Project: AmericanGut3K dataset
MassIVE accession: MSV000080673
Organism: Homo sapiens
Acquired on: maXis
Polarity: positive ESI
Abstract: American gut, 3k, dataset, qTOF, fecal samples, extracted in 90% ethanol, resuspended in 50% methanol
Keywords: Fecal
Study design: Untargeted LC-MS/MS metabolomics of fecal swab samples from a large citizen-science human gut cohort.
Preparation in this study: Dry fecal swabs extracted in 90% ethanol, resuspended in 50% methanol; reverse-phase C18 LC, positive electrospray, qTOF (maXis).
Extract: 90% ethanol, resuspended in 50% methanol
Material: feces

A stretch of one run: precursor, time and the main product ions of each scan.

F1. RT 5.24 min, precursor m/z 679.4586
```text
151.0069   87,
162.9168   75,
184.9951   78,
223.0503   69,
283.1708   62,
297.9803   78,
383.2322   75,
384.0844   91,
389.2431   81,
437.1985   84,
457.9369   66,
463.2905   59,
475.0971   78,
480.0720   78,
499.1435   59,
545.5632   62,
584.3385   66,
586.1158   66,
650.8779   106,
676.3723   91,
677.4905   75,
679.4646   999
```

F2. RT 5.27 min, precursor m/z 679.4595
```text
86.0976   23,
115.9631   16,
232.8902   14,
238.9959   18,
246.9461   20,
250.9362   18,
263.1252   17,
271.1545   15,
272.9145   25,
295.0457   19,
347.9480   16,
351.0519   23,
427.9578   20,
439.9643   15,
442.8956   18,
473.0611   17,
502.4773   21,
511.1593   20,
526.2939   17,
616.0073   25,
622.0248   31,
679.4621   999
```

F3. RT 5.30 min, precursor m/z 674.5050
```text
117.0893   336,
175.1305   66,
176.1308   115,
233.1666   86,
289.1989   115,
291.2126   96,
311.9427   109,
327.0786   79,
354.9924   73,
514.9533   79,
545.8668   102,
563.1638   76,
565.0945   73,
582.8160   99,
598.8676   109,
610.0998   73,
622.4123   89,
653.4122   119,
657.4793   198,
658.4779   135,
659.4689   76,
674.4981   999
```

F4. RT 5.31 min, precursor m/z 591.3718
```text
164.0417   62,
166.9762   99,
174.1825   83,
189.9928   72,
205.9470   64,
223.0291   62,
281.0207   64,
309.0307   67,
324.9911   78,
405.4276   67,
487.3459   75,
491.7720   70,
514.5301   91,
518.3957   59,
531.8459   64,
532.7833   75,
535.2491   62,
545.3676   67,
551.3092   62,
575.3320   64,
576.2544   59,
591.3712   999
```

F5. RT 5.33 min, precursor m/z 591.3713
```text
129.1247   187,
141.0869   114,
152.0114   74,
162.9821   90,
178.1217   77,
213.1157   94,
228.1062   63,
231.1920   74,
284.9715   67,
295.7803   114,
424.7930   70,
480.1622   77,
486.0263   60,
497.0408   74,
498.0717   60,
505.2471   57,
513.8318   107,
542.4576   107,
545.3790   70,
549.0283   107,
571.8148   100,
591.3706   999
```

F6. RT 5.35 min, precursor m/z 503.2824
```text
203.1573   113,
225.1583   60,
254.9768   58,
272.9904   53,
282.9636   92,
293.0629   58,
339.2262   66,
346.0748   50,
405.1812   47,
413.8632   66,
414.9872   60,
428.9774   76,
440.1573   137,
443.4896   53,
444.1755   105,
457.2634   74,
457.3062   66,
478.2089   55,
480.1741   60,
496.1909   97,
500.3192   53,
503.2843   999
```

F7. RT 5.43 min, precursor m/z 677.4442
```text
98.9728   106,
142.0838   131,
173.0941   65,
175.1306   75,
188.9647   81,
201.0289   75,
204.1335   65,
220.0924   65,
258.0736   78,
327.0421   50,
345.1055   53,
404.8233   62,
427.2684   115,
450.8027   62,
495.9491   50,
553.7874   81,
602.3181   50,
623.0324   56,
625.0185   93,
674.3786   75,
674.5161   53,
677.4431   999
```

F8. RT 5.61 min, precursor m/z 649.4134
```text
80.9749   65,
145.0465   46,
213.9725   51,
365.0194   42,
438.1940   55,
462.0183   47,
503.0300   66,
526.9212   40,
539.1234   30,
543.9933   47,
571.5608   38,
601.0461   42,
603.4095   120,
610.9854   65,
629.4426   49,
631.2949   47,
644.0335   51,
646.4624   32,
646.5283   30,
649.4165   999
```

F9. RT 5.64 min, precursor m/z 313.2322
```text
186.9912   72,
198.1922   96,
230.9772   59,
232.1115   128,
236.8855   65,
237.1851   84,
267.9384   53,
277.9003   59,
279.2234   100,
294.1311   72,
313.2341   999
```

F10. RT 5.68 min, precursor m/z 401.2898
```text
84.0813   47,
93.0715   49,
125.9921   47,
133.0619   56,
164.9833   56,
203.1379   58,
245.2289   54,
255.1583   62,
292.9850   62,
304.2205   51,
314.9308   51,
332.8443   47,
358.9159   91,
359.0065   51,
376.2276   62,
376.9989   49,
381.0079   60,
381.3119   52,
389.1699   58,
399.1808   95,
399.2794   117,
401.2873   999
```

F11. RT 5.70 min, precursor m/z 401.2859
```text
99.0086   67,
115.9624   99,
140.9738   51,
149.0150   91,
151.0072   85,
169.0278   77,
173.1256   67,
175.0480   56,
182.0566   72,
252.0209   69,
271.1326   91,
317.1672   51,
318.8916   53,
339.2164   101,
342.0691   75,
342.2448   91,
369.0027   48,
375.1444   48,
399.1966   67,
399.2676   210,
399.4094   83,
401.2870   999
```

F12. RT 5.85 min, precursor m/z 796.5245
```text
148.0170   999,
156.9900   685,
200.9024   885,
262.8432   657,
268.9237   628,
351.9168   571,
396.1189   828,
437.2004   628,
575.0328   657,
580.4267   828,
621.4131   714,
645.3714   542,
646.1733   856,
677.9677   514,
683.9507   542,
732.0256   542,
748.4495   628,
763.4628   571,
771.0244   542,
792.5887   999,
792.7504   542,
793.5402   885
```

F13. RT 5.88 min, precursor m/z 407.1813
```text
102.0167   86,
164.9825   72,
252.9802   116,
253.0161   82,
283.2657   150,
317.1678   72,
329.8298   55,
342.2495   175,
365.8390   99,
397.3265   82,
405.3879   89,
407.1853   999
```

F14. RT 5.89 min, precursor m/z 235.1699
```text
91.0514   49,
95.0866   55,
131.0009   104,
164.9817   67,
179.1100   161,
212.9958   52,
235.1712   999
```

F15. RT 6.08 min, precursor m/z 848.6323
```text
117.0926   999,
117.9926   342,
142.0285   342,
175.1280   528,
205.1336   371,
267.0031   485,
291.2111   414,
312.9004   528,
315.1905   500,
327.1409   342,
357.2081   400,
442.8232   442,
495.2649   357,
518.2067   457,
523.3564   342,
574.0919   357,
631.0466   471,
684.7039   442,
693.3429   357,
808.0220   371,
847.0583   414,
848.6252   842
```

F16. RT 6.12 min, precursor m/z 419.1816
```text
90.9757   74,
131.0028   151,
221.9682   57,
227.1935   181,
245.1558   67,
264.0981   111,
310.9529   67,
321.1001   70,
321.1420   60,
349.3358   121,
371.9635   64,
373.8803   67,
376.2554   54,
401.0073   84,
403.2249   60,
412.2448   87,
412.8380   77,
417.1710   67,
419.1804   999
```

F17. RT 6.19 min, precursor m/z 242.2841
```text
85.1015   50,
96.0630   40,
201.0834   50,
229.1123   43,
242.2857   999
```

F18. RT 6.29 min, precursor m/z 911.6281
```text
81.9157   141,
120.0733   54,
154.9404   80,
266.0820   54,
284.1920   85,
453.1714   49,
497.3002   49,
523.3292   54,
560.9061   49,
562.5146   51,
565.9122   82,
622.0248   41,
681.0275   54,
686.6765   62,
721.4293   51,
827.8145   59,
844.9894   64,
851.1691   41,
896.9077   90,
907.6690   74,
909.6226   51,
911.6328   999
```

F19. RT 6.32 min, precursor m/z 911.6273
```text
120.0828   42,
175.0749   30,
207.0102   34,
210.9527   35,
254.9327   47,
282.8300   30,
404.8855   30,
437.1917   37,
447.0408   52,
461.0305   37,
721.1400   39,
738.5885   32,
748.0038   37,
819.4413   44,
835.5796   35,
852.0856   30,
898.5142   40,
907.6148   59,
907.6917   88,
908.6389   40,
909.7090   35,
911.6296   999
```

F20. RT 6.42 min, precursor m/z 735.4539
```text
88.0470   101,
133.0876   98,
177.1167   98,
184.0739   729,
184.1018   125,
185.0782   223,
191.0948   71,
283.1302   74,
381.9594   78,
417.9002   74,
439.8921   67,
543.3083   67,
602.9479   81,
629.4421   67,
630.7886   71,
643.7883   71,
644.0089   142,
705.0605   71,
731.6094   203,
732.5395   67,
732.6041   263,
735.4500   999
```

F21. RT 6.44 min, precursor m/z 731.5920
```text
87.0440   211,
125.0013   42,
129.0851   56,
144.0908   38,
165.9929   44,
184.0750   999,
203.1327   48,
276.1867   66,
313.1838   54,
313.2823   42,
314.2647   56,
421.3320   52,
427.2079   32,
639.7029   38,
678.3788   34,
689.4524   145,
728.4537   38,
729.5373   58
```

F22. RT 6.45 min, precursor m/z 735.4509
```text
135.1614   49,
145.0802   43,
184.0739   627,
185.0746   201,
267.1753   53,
301.2615   67,
313.0347   51,
313.1931   45,
333.7307   53,
375.2469   55,
437.1836   61,
572.9450   57,
643.4330   75,
645.4359   49,
655.4467   45,
672.0347   81,
689.4510   177,
713.4296   49,
731.5942   90,
732.6122   297,
733.5797   47,
735.4505   999
```

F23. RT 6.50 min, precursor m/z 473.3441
```text
117.0895   40,
124.0791   83,
173.0752   58,
226.1056   49,
251.0438   99,
307.0975   49,
307.1176   58,
325.0525   43,
363.1710   40,
365.2909   63,
416.2364   52,
417.2306   52,
419.2402   78,
471.3006   47,
471.3633   49,
473.3449   999
```

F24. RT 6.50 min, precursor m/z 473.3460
```text
117.0912   49,
149.0150   47,
154.0063   40,
175.1327   82,
208.9480   47,
231.0927   51,
231.1775   71,
251.0433   78,
260.8857   93,
284.1664   47,
307.1115   67,
377.0849   47,
389.9927   36,
401.1501   55,
419.2291   129,
420.2335   40,
436.9543   75,
453.2593   60,
471.3046   38,
471.3299   49,
473.3454   999
```

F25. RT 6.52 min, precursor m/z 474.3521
```text
101.0934   338,
118.0908   382,
135.1007   308,
175.1226   338,
249.1472   573,
251.0484   925,
305.2801   573,
307.1104   323,
308.1083   441,
339.1379   426,
363.1696   617,
364.1748   279,
383.1431   250,
409.8010   250,
419.2476   529,
420.2428   455,
425.5234   426,
433.1927   558,
434.9936   500,
474.3458   999
```

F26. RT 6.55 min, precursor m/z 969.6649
```text
180.9737   95,
184.0770   85,
191.1445   64,
199.1267   83,
213.1150   64,
230.0740   49,
231.1837   44,
374.0960   61,
438.2647   83,
548.1812   66,
591.1725   64,
798.7599   39,
809.0507   61,
833.9550   42,
873.9561   54,
909.0297   59,
910.4693   39,
930.4985   64,
953.6012   78,
965.6982   73,
966.7190   44,
969.6732   999
```

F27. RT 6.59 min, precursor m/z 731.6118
```text
133.0891   58,
166.9179   36,
183.8605   28,
183.9876   33,
184.0737   999,
185.0773   29,
186.0824   49,
236.0806   35,
253.1426   29,
357.1828   28,
403.2545   38,
467.3593   35,
514.3104   29,
533.0273   49,
597.0188   29,
644.0010   29,
644.5106   39,
665.4830   29,
676.7487   51,
689.4459   36,
728.4454   29,
731.6062   167
```

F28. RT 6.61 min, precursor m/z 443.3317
```text
135.1143   87,
164.9304   77,
213.0482   44,
221.1799   59,
263.2359   54,
281.0978   72,
287.2473   59,
441.2980   54,
443.3347   999
```

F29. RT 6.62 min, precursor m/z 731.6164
```text
86.0945   25,
87.0472   40,
124.9989   53,
135.1203   25,
184.0727   999,
184.8596   24,
185.0765   66,
203.0254   40,
310.3049   32,
343.2280   26,
412.1771   35,
449.3000   37,
596.2369   28,
601.0363   32,
640.9791   42,
663.0226   43,
684.0771   37,
687.9883   29,
689.3708   20,
690.5850   24,
729.0871   32,
731.6082   182
```

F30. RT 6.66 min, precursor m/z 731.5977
```text
86.0952   21,
87.0425   32,
115.0358   24,
125.9982   24,
151.0502   43,
178.9439   34,
184.0502   61,
184.0734   999,
185.0713   108,
242.2915   30,
245.1022   27,
256.3044   28,
313.2732   59,
400.8210   26,
457.0228   21,
511.3503   30,
647.7733   23,
675.9975   29,
728.4604   27,
731.6046   150
```

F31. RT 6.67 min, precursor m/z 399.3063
```text
77.0822   69,
196.0236   82,
238.8583   44,
239.0999   58,
316.7395   60,
330.8042   53,
341.2119   53,
343.2221   64,
357.9937   49,
363.0980   40,
392.2896   75,
397.1738   60,
397.3112   40,
399.3077   999
```

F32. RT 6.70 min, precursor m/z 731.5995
```text
86.0962   25,
87.0404   23,
125.0000   32,
183.2032   34,
184.0736   999,
185.0774   35,
555.3499   33,
617.4240   27,
731.6071   185
```

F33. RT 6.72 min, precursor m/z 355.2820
```text
79.0195   99,
97.1011   54,
115.0598   95,
227.0686   68,
304.8763   88,
331.3028   302,
332.3107   204,
335.3471   65,
353.2176   65,
355.2808   999
```

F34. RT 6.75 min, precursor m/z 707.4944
```text
147.1778   45,
184.0751   213,
233.2167   39,
248.9041   34,
266.0813   45,
282.2800   43,
313.2823   34,
315.1391   36,
383.1960   49,
391.0772   55,
410.3156   39,
476.2932   41,
547.0015   63,
578.1366   75,
617.1877   39,
646.0202   47,
664.9866   36,
687.0138   43,
703.5259   41,
704.4033   55,
705.4227   41,
707.4926   999
```

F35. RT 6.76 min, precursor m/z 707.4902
```text
184.0718   233,
287.8056   58,
449.3261   76,
457.9783   53,
509.9847   48,
519.2659   43,
546.4309   56,
575.4692   53,
688.4543   68,
699.5229   76,
704.5464   41,
705.4320   74,
705.5865   51,
707.4904   999
```

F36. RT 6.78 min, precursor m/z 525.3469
```text
89.0596   306,
102.0681   136,
113.1335   77,
133.0827   164,
142.9503   70,
160.0729   122,
164.9254   70,
180.1346   66,
191.9897   84,
215.1082   101,
215.1501   132,
233.1802   104,
242.2786   129,
310.7988   84,
327.2068   136,
328.1961   77,
373.0165   94,
382.9557   59,
421.7057   73,
487.3366   87,
509.2874   80,
525.3468   999
```

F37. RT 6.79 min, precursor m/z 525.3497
```text
80.9473   76,
89.0590   73,
101.0767   70,
133.0899   116,
178.0654   70,
198.1730   86,
203.1707   98,
209.9764   79,
233.1737   64,
242.2828   58,
250.9767   67,
327.1688   67,
327.2007   101,
355.0778   104,
382.9024   61,
390.2562   82,
435.1693   86,
461.3394   64,
467.2847   70,
485.2727   58,
507.2614   64,
525.3480   999
```

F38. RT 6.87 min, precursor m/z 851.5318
```text
121.0299   55,
210.1345   45,
221.1400   75,
251.1539   87,
262.1753   47,
265.1602   52,
312.1429   77,
391.2782   57,
415.1958   50,
426.2334   40,
487.1690   67,
513.0720   60,
519.2605   47,
551.7649   77,
585.5501   45,
591.3787   60,
732.4674   50,
790.5524   52,
805.5233   142,
806.3143   52,
848.5720   80,
851.5281   999
```

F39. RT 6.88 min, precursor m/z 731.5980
```text
125.0006   41,
184.0733   999,
185.0771   31,
407.2677   22,
728.4698   30,
729.9982   24
```

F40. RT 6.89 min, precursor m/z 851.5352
```text
146.0815   46,
153.0018   47,
164.9336   29,
193.1939   42,
261.1216   39,
293.2214   47,
329.0310   47,
331.1696   41,
345.0540   39,
433.1817   39,
479.3333   42,
562.1039   37,
614.8459   36,
649.4266   29,
739.7322   32,
767.9391   63,
805.5237   224,
806.5400   81,
806.6971   44,
847.5798   53,
848.5279   42,
851.5330   999
```

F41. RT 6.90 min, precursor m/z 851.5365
```text
145.0881   31,
147.0814   43,
184.0751   35,
228.1000   24,
282.2434   27,
284.1104   26,
291.8232   26,
313.1733   37,
325.1543   33,
438.5048   44,
446.6861   42,
519.2460   26,
573.3735   38,
692.4106   25,
747.4769   27,
805.5419   103,
806.5385   29,
847.5893   121,
848.4598   33,
848.5737   77,
849.6722   42,
851.5290   999
```

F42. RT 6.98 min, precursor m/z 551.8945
```text
117.0912   999,
120.9582   519,
186.1313   859,
188.0912   500,
221.1304   519,
233.1579   519,
255.2347   460,
256.2681   779,
291.2160   320,
299.2076   519,
301.2581   460,
301.8541   639,
303.1227   380,
321.2344   380,
327.3398   340,
352.9742   420,
491.3434   739
```

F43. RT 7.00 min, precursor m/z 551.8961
```text
81.0304   487,
87.0449   402,
101.0992   804,
117.0527   292,
117.0894   414,
142.9362   366,
157.0989   305,
175.1323   999,
186.1190   646,
193.1603   341,
203.1765   353,
269.0871   256,
273.1873   317,
302.2057   256,
317.1018   244,
349.2385   292,
354.9977   353,
367.2640   256,
383.2970   524,
491.2253   292,
504.0103   317,
539.3763   268
```

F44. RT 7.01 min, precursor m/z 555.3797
```text
85.1040   999,
175.1350   439,
186.1207   780,
190.0857   707,
233.1676   633,
242.2826   707,
248.8753   683,
251.1794   390,
253.1235   585,
353.2844   829,
428.8346   463,
455.3713   390,
537.3953   731,
555.3821   609
```

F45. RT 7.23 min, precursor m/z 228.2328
```text
82.9546   41,
83.0869   103,
84.0785   36,
159.9472   33,
186.9470   45,
210.2168   36,
211.1683   40,
228.2340   999
```

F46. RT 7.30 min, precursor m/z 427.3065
```text
99.0794   78,
253.1367   45,
303.1910   68,
309.3159   59,
335.1752   42,
351.3105   55,
367.1758   36,
382.2739   87,
425.2076   59,
427.3073   999
```

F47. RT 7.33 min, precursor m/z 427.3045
```text
163.1434   50,
184.0722   55,
207.1643   46,
235.2439   52,
255.1531   44,
311.2139   48,
335.8892   44,
399.7749   68,
425.2848   39,
427.3053   999
```

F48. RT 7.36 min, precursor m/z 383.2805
```text
123.0809   43,
127.1234   54,
130.0519   61,
142.0441   49,
149.1316   38,
203.1343   72,
225.1212   31,
264.2708   34,
273.8211   34,
273.8638   36,
290.1064   33,
309.8102   45,
374.8396   31,
381.2296   38,
381.2562   81,
383.2748   999
```

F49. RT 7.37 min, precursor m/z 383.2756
```text
87.0434   70,
147.1176   52,
184.0336   38,
253.7523   78,
275.1201   44,
282.2441   54,
306.2433   46,
343.7929   44,
349.2042   48,
354.3365   34,
373.3636   58,
381.2234   66,
381.2782   58,
381.3245   40,
383.2773   999
```

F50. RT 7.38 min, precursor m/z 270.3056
```text
85.0935   773,
98.9858   870,
173.1319   709,
209.1161   902,
209.1952   999,
212.9456   838
```

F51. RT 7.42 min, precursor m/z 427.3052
```text
149.0924   73,
177.1281   68,
219.1769   54,
315.2724   56,
383.2507   68,
409.3364   51,
425.2955   73,
427.3099   999
```

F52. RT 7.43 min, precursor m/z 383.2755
```text
95.0728   76,
109.0663   103,
127.1120   85,
135.1119   73,
139.1084   94,
173.1009   53,
191.8113   97,
199.0734   56,
282.2849   88,
367.3406   73,
383.2779   999
```

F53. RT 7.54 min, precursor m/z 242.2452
```text
82.9480   479,
83.0888   679,
85.1021   999,
97.1017   420,
199.8710   439,
231.9122   839
```

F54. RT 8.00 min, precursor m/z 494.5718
```text
87.0442   60,
98.9840   63,
101.0601   58,
102.1275   69,
140.9608   58,
175.1425   75,
255.9867   75,
310.2905   63,
351.2491   75,
449.3164   46,
451.0760   89,
456.9201   52,
475.4027   104,
494.5674   999
```

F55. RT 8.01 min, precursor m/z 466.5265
```text
89.0580   999,
107.0709   510,
171.0151   616,
177.1268   383,
208.0676   574,
225.0619   638,
239.1450   638,
266.7350   532,
286.0061   383,
310.3055   659,
396.3257   361,
449.2714   383,
452.3617   340
```

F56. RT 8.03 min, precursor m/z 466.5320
```text
91.0550   57,
209.0127   49,
226.0473   57,
242.9175   77,
331.0473   51,
421.3531   41,
449.2065   44,
451.3606   67,
466.5372   999
```

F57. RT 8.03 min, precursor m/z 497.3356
```text
127.1511   111,
190.8664   71,
242.2817   78,
260.0167   78,
408.0286   88,
437.2174   84,
453.3027   88,
467.8378   67,
475.3869   54,
494.5662   999,
495.2807   108,
495.4821   84,
495.5705   702
```

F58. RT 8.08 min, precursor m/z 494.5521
```text
97.0604   969,
209.1003   999,
259.2397   575,
287.2033   757,
355.2079   575,
363.1608   606,
439.2757   606,
475.3975   606,
477.4125   727
```

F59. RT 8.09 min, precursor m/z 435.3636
```text
86.1062   104,
98.9851   999,
99.0776   88,
116.9935   249,
168.0213   82,
231.9992   79,
373.8124   76,
384.7576   88,
397.1864   50,
401.7838   66,
433.0715   91,
433.2975   195
```

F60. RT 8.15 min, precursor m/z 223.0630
```text
109.1061   148,
141.9314   178,
155.9709   244,
160.9534   141,
163.0399   178,
169.9380   163,
177.9610   192,
182.9583   185,
200.9773   274,
207.0348   896,
209.0109   607,
210.0090   222,
214.9907   163,
223.0613   999
```

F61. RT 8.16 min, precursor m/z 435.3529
```text
98.9840   999,
109.0746   46,
137.0856   56,
155.0119   48,
195.1128   35,
197.0092   46,
198.0181   62,
211.2444   85,
213.0084   56,
228.9987   41,
280.8363   37,
349.1770   54,
367.9557   33,
391.1685   37,
405.0772   44,
431.9843   48,
433.2960   199,
433.3733   68
```

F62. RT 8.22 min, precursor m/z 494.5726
```text
87.0428   46,
117.0936   42,
177.1667   30,
256.0374   33,
271.2101   32,
323.2688   72,
383.2063   42,
410.3760   40,
435.2377   44,
474.4377   58,
480.0999   70,
492.1848   33,
492.2455   42,
492.4933   39,
494.5653   999
```

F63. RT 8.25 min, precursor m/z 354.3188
```text
75.0259   99,
77.0043   113,
85.1006   56,
95.0165   111,
111.0514   61,
131.0907   198,
135.0856   84,
147.0816   115,
163.1076   56,
167.1463   70,
191.1400   68,
214.8739   52,
295.2807   110,
310.3074   94,
313.2923   94,
314.2902   71,
331.3029   999,
331.6892   54,
332.3043   345,
349.3095   157,
350.3119   71,
354.3179   503
```
